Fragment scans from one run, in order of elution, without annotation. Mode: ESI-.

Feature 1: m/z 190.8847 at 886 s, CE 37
Mass	Height
190.8848	100
174.8897	26
60.1917	5
115.5289	5
93.1830	5
127.3257	5
110.3446	4

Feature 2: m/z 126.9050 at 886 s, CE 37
Mass	Height
126.9052	100

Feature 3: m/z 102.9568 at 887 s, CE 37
Mass	Height
59.0138	100
72.1609	10
96.1769	5
87.5156	4

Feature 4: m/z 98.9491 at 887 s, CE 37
Mass	Height
98.9491	100
82.9542	5

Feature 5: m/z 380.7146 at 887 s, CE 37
Mass	Height
126.9052	100
380.7155	12

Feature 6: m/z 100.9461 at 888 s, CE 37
Mass	Height
100.9462	100
84.9513	4

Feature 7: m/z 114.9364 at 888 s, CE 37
Mass	Height
114.9364	100
72.5735	3
59.7732	2
72.5698	2

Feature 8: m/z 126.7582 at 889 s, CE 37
Mass	Height
126.9052	100
127.0499	1

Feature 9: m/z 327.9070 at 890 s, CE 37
Mass	Height
126.9051	100

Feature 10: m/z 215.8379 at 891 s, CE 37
Mass	Height
215.8380	100
126.9052	45
100.0154	2
80.0794	2

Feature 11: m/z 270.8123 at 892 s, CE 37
Mass	Height
126.9052	100

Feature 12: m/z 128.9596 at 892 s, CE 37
Mass	Height
68.7455	100
105.7955	94
104.4630	81

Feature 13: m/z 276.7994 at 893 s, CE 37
Mass	Height
126.9051	100
276.7994	79

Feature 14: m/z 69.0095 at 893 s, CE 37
Mass	Height
69.0095	100
62.7533	19
65.4533	19
50.1735	18

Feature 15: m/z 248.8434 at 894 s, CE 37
Mass	Height
98.9491	100
248.8434	16
126.9050	11
112.9855	6

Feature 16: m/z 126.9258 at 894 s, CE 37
Mass	Height
126.9049	100

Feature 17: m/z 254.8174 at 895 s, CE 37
Mass	Height
126.9052	100
254.8188	14

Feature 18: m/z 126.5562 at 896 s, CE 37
Mass	Height
126.9051	100
127.0487	1

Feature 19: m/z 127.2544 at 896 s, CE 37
Mass	Height
126.9051	100
127.0515	1

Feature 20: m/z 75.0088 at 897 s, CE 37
Mass	Height
75.0088	100
72.9932	8

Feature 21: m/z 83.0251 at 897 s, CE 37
Mass	Height
83.0251	100
69.4023	4
53.2894	4
51.2716	4

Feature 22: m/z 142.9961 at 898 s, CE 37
Mass	Height
75.0089	100
72.4032	11
71.4415	8
94.9081	7
131.4602	6

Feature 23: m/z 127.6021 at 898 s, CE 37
Mass	Height
121.1005	100
93.0155	93

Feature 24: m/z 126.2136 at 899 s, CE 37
Mass	Height
126.2130	100
71.9725	72
102.9392	21
67.7606	20
56.8358	19
60.4458	18
74.0903	17
50.6542	17
61.5629	16

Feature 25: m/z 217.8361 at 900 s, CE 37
Mass	Height
217.8363	100
126.9051	66
71.2950	20
71.2986	5
52.2831	4
56.8826	4
65.6056	4
146.4512	4
76.6946	4
53.6416	4

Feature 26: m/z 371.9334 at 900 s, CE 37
Mass	Height
126.9051	100

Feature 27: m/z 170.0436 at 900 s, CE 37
Mass	Height
102.0560	100

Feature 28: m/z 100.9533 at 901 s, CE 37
Mass	Height
84.9512	100

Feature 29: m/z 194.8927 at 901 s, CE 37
Mass	Height
126.9052	100
194.8931	5

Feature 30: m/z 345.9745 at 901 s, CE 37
Mass	Height
100.9462	100
328.1487	19
109.0088	17
324.6935	16
62.0661	15

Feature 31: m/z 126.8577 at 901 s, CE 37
Mass	Height
126.9052	100

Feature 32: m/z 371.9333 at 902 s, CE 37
Mass	Height
126.9051	100

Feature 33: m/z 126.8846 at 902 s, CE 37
Mass	Height
126.9051	100
127.0489	1

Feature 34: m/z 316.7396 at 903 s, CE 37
Mass	Height
316.7396	100
126.9054	18
112.9858	14
86.0531	1

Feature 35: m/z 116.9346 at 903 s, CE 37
Mass	Height
116.9348	100
73.0296	39
65.0089	5

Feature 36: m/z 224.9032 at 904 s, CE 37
Mass	Height
126.9051	100

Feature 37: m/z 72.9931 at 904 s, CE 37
Mass	Height
72.9932	100
50.0498	66

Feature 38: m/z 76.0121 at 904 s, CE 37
Mass	Height
76.0121	100
53.0236	11

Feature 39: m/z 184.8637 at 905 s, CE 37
Mass	Height
126.9052	100
184.8639	36

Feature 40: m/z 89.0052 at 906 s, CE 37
Mass	Height
72.7275	100
80.3275	76
86.4271	74

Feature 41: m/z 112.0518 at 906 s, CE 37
Mass	Height
112.0519	100
102.7048	16
79.5176	16
60.7119	15
59.0229	15
58.6335	14
105.6929	13

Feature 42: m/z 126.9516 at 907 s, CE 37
Mass	Height
126.9051	100

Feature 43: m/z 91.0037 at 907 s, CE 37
Mass	Height
71.2527	100
71.2492	25
53.1879	20

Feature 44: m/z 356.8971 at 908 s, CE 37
Mass	Height
126.9051	100
72.6382	5

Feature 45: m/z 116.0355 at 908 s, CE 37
Mass	Height
89.0146	100
72.6161	89
67.3061	70
80.4458	67
59.5157	66
62.4145	59

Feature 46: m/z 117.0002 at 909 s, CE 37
Mass	Height
73.0297	100
100.9578	13
112.1496	13

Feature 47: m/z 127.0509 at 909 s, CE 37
Mass	Height
126.9049	100

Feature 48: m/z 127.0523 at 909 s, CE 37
Mass	Height
126.9051	100

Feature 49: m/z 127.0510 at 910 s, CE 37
Mass	Height
126.9052	100

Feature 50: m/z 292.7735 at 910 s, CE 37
Mass	Height
126.9052	100
292.7746	26

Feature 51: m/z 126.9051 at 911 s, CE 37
Mass	Height
126.9052	100

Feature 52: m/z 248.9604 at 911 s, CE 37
Mass	Height
98.9491	100
126.9051	11
112.9858	6

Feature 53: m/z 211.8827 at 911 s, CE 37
Mass	Height
126.9051	100
211.8828	13

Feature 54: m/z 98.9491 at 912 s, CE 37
Mass	Height
98.9492	100
82.9543	5

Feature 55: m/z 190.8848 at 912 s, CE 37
Mass	Height
190.8848	100
174.8899	33
71.2590	17
71.2633	6
91.9096	5
137.7839	5
128.1742	4
88.1264	4
168.5560	4
111.2665	4
179.5079	4
117.7476	3
65.8548	3

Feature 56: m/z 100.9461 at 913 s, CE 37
Mass	Height
100.9461	100
84.9512	4
70.9911	1

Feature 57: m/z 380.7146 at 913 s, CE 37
Mass	Height
126.9050	100
380.7150	12

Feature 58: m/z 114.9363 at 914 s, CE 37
Mass	Height
114.9364	100
72.4041	4
58.6854	2
87.0552	2

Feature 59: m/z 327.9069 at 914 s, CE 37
Mass	Height
126.9051	100

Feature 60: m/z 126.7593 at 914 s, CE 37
Mass	Height
126.9051	100

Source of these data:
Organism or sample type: Mus musculus
Instrument: Thermo Q Exactive Plus Orbitrap
This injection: material: primary hepatocytes; time: 60 min after glutamine; treatment: 5 mM glutamine resupply after glutamine-free medium; genotype: wild type; chromatography: Other; HILICpak VT50 2D column (150 mm x 2.0 mm, 5 µm particle size, Shodex, Japan)
Dataset: GLS2KO vs WT mouse hepatocytes
Accession: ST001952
